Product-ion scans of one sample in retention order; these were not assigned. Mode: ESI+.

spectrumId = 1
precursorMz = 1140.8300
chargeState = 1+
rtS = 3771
mass        norm. int.
-----------------------
271.2646    1114
510.4754    1244
519.5203    1654
525.4653    1473
530.4604    2466
538.3189    1531
555.5040    1692
558.4644    1476
563.9182    1573
578.5387    1184
580.4705    2391
653.7993    1952
654.9089    1631
680.7661    1378
705.6827    2293
899.2416    2237
905.5515    1141
979.0807    1186
1029.0436   1815
1042.8309   1197
1053.1125   1187
1081.0109   2023
1081.8514   1152
1084.9086   1263
1109.0818   1615
1113.1843   1494
1123.2235   9999
1124.1016   1507

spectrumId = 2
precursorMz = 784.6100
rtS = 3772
mass        norm. int.
-----------------------
93.0696     148
95.0856     296
109.1014    142
124.9995    144
184.0732    9999
207.9977    373
294.3151    147
295.3198    233
360.3252    106
391.3206    2702
392.3238    4960
393.3274    3340
394.3006    422
420.3566    138
643.6022    1055
766.6295    111

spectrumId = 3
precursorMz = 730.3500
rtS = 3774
mass        norm. int.
-----------------------
95.0858     215
97.1011     207
109.1011    281
111.1170    169
121.1012    118
123.1166    144
184.0732    2712
265.2533    171
294.3142    323
339.2892    9999
340.2928    842
341.2946    142
364.2610    520
366.3092    191
367.3205    2600
390.2750    103
391.2802    132
392.2923    1590
712.5586    127
730.3515    1507

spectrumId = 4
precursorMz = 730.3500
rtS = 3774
mass        norm. int.
-----------------------
184.1511    251
339.3570    2885
340.3779    155
364.3419    2785
365.2720    302
367.3942    862
390.3613    1195
391.3891    1205
392.4009    9999
393.4511    178
589.6781    353
598.8584    167
612.8062    343
671.7988    129
673.7117    127
674.6576    108
711.7627    1074
712.7316    2297
713.6307    155

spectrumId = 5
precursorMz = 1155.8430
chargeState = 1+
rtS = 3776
mass        norm. int.
-----------------------
421.4169    1566
441.3419    2600
446.3162    1332
498.5183    1555
543.4291    1410
551.5528    3015
554.5012    1470
568.4445    1590
571.6364    1511
620.5519    2624
631.7742    1557
678.7363    1814
681.6387    1737
685.6986    1510
687.7986    1582
835.7281    2199
873.9373    1913
914.1147    2099
966.3740    1263
984.0615    1377
995.0034    4345
1014.9911   1160
1041.9741   1717
1084.0830   1396
1096.1110   4106
1122.0908   1268
1124.3456   1760
1138.1866   9999

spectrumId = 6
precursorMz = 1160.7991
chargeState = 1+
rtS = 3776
mass        norm. int.
-----------------------
674.8654    485
998.9003    9999
999.9073    1501

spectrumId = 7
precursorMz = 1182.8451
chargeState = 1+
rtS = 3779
mass        norm. int.
-----------------------
472.6557    2055
549.4646    2001
569.3490    2495
573.5475    1924
580.6879    3107
581.5145    2094
607.6150    1928
621.5379    4990
697.0769    5807
822.8701    2890
835.9264    2676
840.9327    9999
858.8535    4270
900.9769    2403
919.0096    5495
988.8975    2649
1003.0504   5605
1015.0408   3328
1021.1656   5931
1031.0282   1950
1044.1477   1920
1071.2152   4692
1086.2968   2846
1109.1497   1886
1123.3201   4694
1151.2848   8513
1165.0630   5678
1166.3134   7086

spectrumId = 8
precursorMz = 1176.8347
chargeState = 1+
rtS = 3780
mass        norm. int.
-----------------------
525.2919    786
547.3835    653
549.2926    747
565.4033    771
566.7946    591
571.2809    588
654.5911    600
749.2070    651
834.7517    960
854.2164    560
912.0406    607
924.0116    515
979.2109    645
993.8134    610
997.0316    958
1014.9771   9999
1015.8013   553
1023.3202   694
1064.0675   1248
1065.0529   3207
1075.1692   522
1096.4688   1694
1116.3307   681
1117.0669   650
1132.0945   1104
1141.1145   1343
1149.0192   530
1159.1345   3436

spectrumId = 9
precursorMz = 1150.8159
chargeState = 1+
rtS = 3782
mass        norm. int.
-----------------------
367.4325    1378
501.4603    2120
513.1596    1423
520.4286    2143
521.4760    1390
522.4254    2702
547.4556    5161
548.5599    9999
549.5455    2086
567.6234    2693
645.9752    1489
646.7001    4340
664.8287    4152
665.5903    1144
666.7549    1311
813.0413    2023
868.9003    1110
926.9259    1096
960.9210    1097
978.9730    1714
987.9468    1242
1039.2592   1968
1091.2255   2553
1093.2815   2445
1118.9630   2065
1121.1339   1572
1133.1659   4831
1135.0879   1106

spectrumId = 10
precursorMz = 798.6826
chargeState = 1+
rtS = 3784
mass        norm. int.
-----------------------
184.0352    2883
184.7818    116
309.3059    965
340.2817    163
390.2504    173
391.4558    352
392.4257    196
405.4320    138
407.4933    245
408.4094    201
459.4450    838
558.5043    161
618.7672    584
636.7474    221
657.7196    9999
658.6404    227
659.5764    168
686.7955    380
738.7719    225
739.7312    1493
740.7906    247
742.7621    175
753.2207    132
755.7402    129
765.7047    194
779.6897    175
780.8301    4004
781.8344    348

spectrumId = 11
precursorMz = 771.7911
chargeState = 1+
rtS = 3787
mass        norm. int.
-----------------------
95.0856     496
109.1010    326
111.1166    256
123.1168    443
132.1381    3366
172.1694    215
184.0731    7079
185.0769    701
296.3302    583
299.3167    251
352.3937    881
379.3194    618
380.3238    757
380.4252    428
393.3354    440
394.3407    568
408.3546    277
426.4301    1161
440.4453    535
450.5060    362
496.5085    908
510.5213    689
524.5379    425
580.6030    262
594.6178    350
622.6476    1014
630.5534    837
640.6597    9999

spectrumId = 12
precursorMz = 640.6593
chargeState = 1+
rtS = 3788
mass        norm. int.
-----------------------
270.2768    149
284.2850    260
296.3578    624
326.3416    154
352.4362    1505
368.4414    194
394.4656    205
426.4888    1039
454.5353    171
496.5782    913
506.7278    169
510.5825    836
520.6970    207
524.6929    585
534.6942    161
538.7331    478
550.6592    203
552.7567    420
562.7743    152
564.6759    219
566.6956    495
578.7267    329
580.7057    848
594.7040    854
604.7238    524
606.8384    161
622.7387    9999
623.6606    157

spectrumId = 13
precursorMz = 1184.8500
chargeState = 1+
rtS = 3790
mass        norm. int.
-----------------------
296.2001    640
309.2524    415
548.7867    391
582.5024    1061
598.6922    629
625.0312    711
625.6383    559
698.8436    955
706.5598    401
716.7779    398
860.2338    694
860.9310    700
862.6451    430
923.0432    543
1022.9873   9999
1023.9296   2072
1043.5636   599
1054.9976   736
1058.1512   648
1072.8798   1624
1079.4161   1162
1109.5593   438
1122.1372   468
1125.1796   615
1125.9242   447
1151.8099   423
1167.2186   2877
1168.0349   1071

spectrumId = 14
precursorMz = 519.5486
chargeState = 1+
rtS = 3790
mass        norm. int.
-----------------------
109.1447    362
123.0553    561
125.0468    288
137.1009    373
141.0447    231
151.0843    334
165.0630    599
179.0826    282
193.1429    395
207.1359    321
225.2365    283
267.3269    377
309.2710    517
323.3922    235
333.3737    203
337.4006    356
351.3502    755
379.3891    302
393.3833    872
407.3992    213
435.4804    845
459.5205    414
463.4819    523
475.5658    188
477.5479    853
483.5248    763
501.5687    9999
502.6018    521

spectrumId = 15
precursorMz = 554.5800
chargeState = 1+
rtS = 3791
mass        norm. int.
-----------------------
139.1557    222
145.1377    464
158.0662    225
173.0693    2189
201.0884    6816
203.1981    286
207.2487    264
217.1654    305
219.1159    809
272.2865    496
284.3520    205
298.2423    302
301.3705    213
302.2886    195
401.3883    190
453.4802    225
457.4841    289
485.4353    195
496.5609    219
498.5847    512
499.4040    1422
506.7313    387
508.7217    313
519.6179    3590
520.6330    399
535.7055    2543
536.6652    5009
537.6246    9999

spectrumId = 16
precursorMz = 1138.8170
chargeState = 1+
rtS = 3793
mass        norm. int.
-----------------------
310.3016    2192
453.4203    1073
508.3842    1695
536.4850    1616
552.5088    2854
555.5015    1404
576.6234    1772
577.4982    1150
632.7122    1393
653.9492    1959
660.8700    1365
720.4133    1318
748.7817    1543
781.7999    3195
784.0668    1125
804.9557    1098
836.7921    1147
850.9865    2162
929.8850    1267
969.0682    1081
977.0018    2187
1007.3812   1193
1027.0095   3386
1075.9095   2021
1092.2338   1931
1095.1431   1537
1103.2841   1587
1121.1519   9999

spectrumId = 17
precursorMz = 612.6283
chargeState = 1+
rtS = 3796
mass        norm. int.
-----------------------
272.3170    515
296.3452    1122
300.3703    838
312.3577    709
316.3939    606
324.3929    1455
326.3535    682
328.3669    754
340.3854    1018
342.3742    3574
344.3795    719
352.4146    1549
355.1660    432
356.3062    928
357.1213    691
368.4109    602
370.3810    7411
380.4551    885
384.4421    731
398.4312    8510
412.4134    703
426.4619    2668
440.4880    776
556.4763    1215
576.6741    631
578.7142    1902
594.7291    9999
595.6417    524

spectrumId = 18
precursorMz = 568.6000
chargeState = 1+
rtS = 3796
mass        norm. int.
-----------------------
95.0856     80
97.1013     73
109.1013    63
211.2059    58
239.2373    101
240.2406    95
267.2685    2597
268.2719    3025
269.2748    636
284.2953    93
295.2996    61
296.2987    137
296.3308    476
298.3105    126
300.3261    364
301.3297    129
312.3263    134
313.3293    104
326.3054    86
336.3631    59
522.5609    84
532.5433    269
534.5615    1506
549.5801    292
550.5922    223
568.6030    9999

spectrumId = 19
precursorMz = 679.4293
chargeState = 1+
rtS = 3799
mass        norm. int.
-----------------------
108.9511    147
109.1015    315
119.1350    185
136.8683    162
145.1380    175
154.1210    192
184.0736    200
294.8689    172
300.2894    317
310.3115    256
348.9060    159
360.8040    192
412.2702    200
455.1799    1476
511.2430    9999
567.3206    260
567.3866    192
623.4182    317
635.0429    188
660.6633    388
661.6685    395
665.6572    202

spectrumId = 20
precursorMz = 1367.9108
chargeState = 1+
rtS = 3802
mass        norm. int.
-----------------------
547.4014    8763
642.4963    3800
651.6664    5012
660.7605    3537
725.5005    3699
767.8683    4497
779.7733    6410
794.5691    4217
804.5490    6127
837.8328    5247
838.7981    5136
849.6796    4284
894.0392    4070
949.7562    5211
1000.7960   4974
1107.2997   6796
1110.9807   8181
1112.1952   3663
1113.4229   3470
1122.3516   5777
1195.4747   4611
1255.3895   4055
1294.3467   3705
1328.5052   7831
1332.7286   6771
1349.4030   6307
1350.3160   9999
1358.7362   3501

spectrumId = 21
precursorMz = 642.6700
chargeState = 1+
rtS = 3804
mass        norm. int.
-----------------------
296.3313    638
297.3345    1052
298.3365    429
352.3940    720
353.3972    1468
354.4004    951
381.4285    452
413.4180    1399
414.4217    1142
427.4337    1235
428.4366    1240
437.4908    705
438.4950    760
482.4901    478
483.4970    2254
484.4996    2968
497.5125    864
498.5146    1315
512.5316    755
526.5469    484
540.5612    526
554.5783    469
568.5938    662
582.6097    1028
596.6249    1446
608.6617    716
624.6567    2668
642.6689    9999

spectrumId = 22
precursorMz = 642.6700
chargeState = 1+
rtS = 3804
mass        norm. int.
-----------------------
296.3153    436
297.3726    538
299.3625    372
352.4234    607
354.4326    605
381.4701    308
412.4668    479
413.4758    1166
414.4636    883
426.4930    333
427.4890    723
428.5009    538
437.5362    702
483.5626    1642
484.5845    1892
497.6707    698
498.6036    749
540.7451    377
568.7203    369
581.6911    298
582.7806    652
595.7891    332
596.7219    840
606.7645    442
608.7762    597
623.7776    2937
624.7537    9999
625.6647    306

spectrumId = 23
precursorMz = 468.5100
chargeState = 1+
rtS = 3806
mass        norm. int.
-----------------------
123.1399    326
156.1787    472
212.2238    4450
213.2225    498
241.2890    277
259.1487    684
270.2982    318
282.3514    690
297.3310    710
298.3336    5336
299.3649    9999
300.3512    6059
314.3393    2683
342.4002    688
351.3541    463
356.4302    2275
357.3730    480
382.6775    361
398.4833    721
411.8736    298
413.3660    383
425.6696    462
449.7276    516
452.3035    387

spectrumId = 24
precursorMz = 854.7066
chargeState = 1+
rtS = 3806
mass        norm. int.
-----------------------
106.9123    104
109.1016    149
124.9997    711
146.9817    139
184.0731    9999
185.0766    1027
248.0636    103
460.4061    105
475.4087    110
668.8657    105
670.6088    218
671.6126    1489

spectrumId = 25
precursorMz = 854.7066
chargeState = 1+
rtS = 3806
mass        norm. int.
-----------------------
184.0233    1944
476.4863    247
612.6237    233
613.5745    321
614.6848    347
630.6025    284
669.8170    638
671.7438    590
699.8624    181
711.8724    358
712.7590    838
713.7343    6207
740.8820    186
741.8287    618
742.8064    1887
766.9209    329
767.7065    318
780.8846    223
794.7791    1431
795.7224    9999
796.8232    739
798.7894    420
808.9413    241
809.8772    277
818.8370    459
836.2230    321
836.8661    3277
837.8497    1065

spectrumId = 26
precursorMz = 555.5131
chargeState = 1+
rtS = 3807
mass        norm. int.
-----------------------
145.1019    571
158.0612    301
173.0912    2794
174.1180    419
201.1215    9999
202.0875    1959
203.1134    413
217.1524    240
219.1975    776
499.5640    275
500.4968    314
537.6991    579
538.6642    1020
539.5778    239

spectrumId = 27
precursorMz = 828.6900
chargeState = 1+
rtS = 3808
mass        norm. int.
-----------------------
184.0645    9999
185.0877    1471
356.7173    113
526.6565    129
586.7209    116
630.6482    228
643.8141    1285
645.8427    230
648.8839    241
654.5416    107
666.9475    168
668.0153    104
670.7817    109
685.7706    405
686.8195    732
687.7173    5615
688.5066    136
716.7102    147
744.7061    116
755.7866    117
769.6986    512
770.9232    107
782.8698    124
786.8563    123
794.8352    227
797.0028    107
810.7600    4873
811.5889    361

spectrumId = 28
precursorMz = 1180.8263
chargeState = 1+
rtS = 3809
mass        norm. int.
-----------------------
478.5678    3142
549.7217    2130
550.5506    5798
551.7052    2274
554.4441    4775
569.2911    2951
578.4518    5840
582.5349    4258
603.4437    4977
604.4860    5499
619.3840    4792
694.6728    4252
754.0405    2395
767.0004    3883
796.6984    5443
843.0271    4542
856.8500    2052
938.8164    2267
1036.0684   8738
1062.6260   3216
1068.1472   4607
1069.1882   8403
1105.2191   4136
1121.2905   7425
1131.9667   4085
1145.1255   5511
1153.0636   2755
1163.0391   9999

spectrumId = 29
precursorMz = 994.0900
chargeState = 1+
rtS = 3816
mass        norm. int.
-----------------------
240.2686    127
241.2723    113
268.2998    163
269.3037    156
479.5385    141
496.5455    5043
497.5488    9999
498.5518    4917

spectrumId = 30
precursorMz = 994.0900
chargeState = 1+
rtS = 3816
mass        norm. int.
-----------------------
496.7055    5292
497.6654    9999
499.2942    284
624.8656    268

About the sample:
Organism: Homo sapiens
Instrument: LTQ Orbitrap Velos
Study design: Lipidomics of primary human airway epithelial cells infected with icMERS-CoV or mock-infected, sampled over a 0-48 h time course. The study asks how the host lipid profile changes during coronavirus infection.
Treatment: mock infection
Material: primary human airway epithelial cells
Method: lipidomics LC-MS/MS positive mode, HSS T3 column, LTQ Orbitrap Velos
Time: 0 h
Dataset: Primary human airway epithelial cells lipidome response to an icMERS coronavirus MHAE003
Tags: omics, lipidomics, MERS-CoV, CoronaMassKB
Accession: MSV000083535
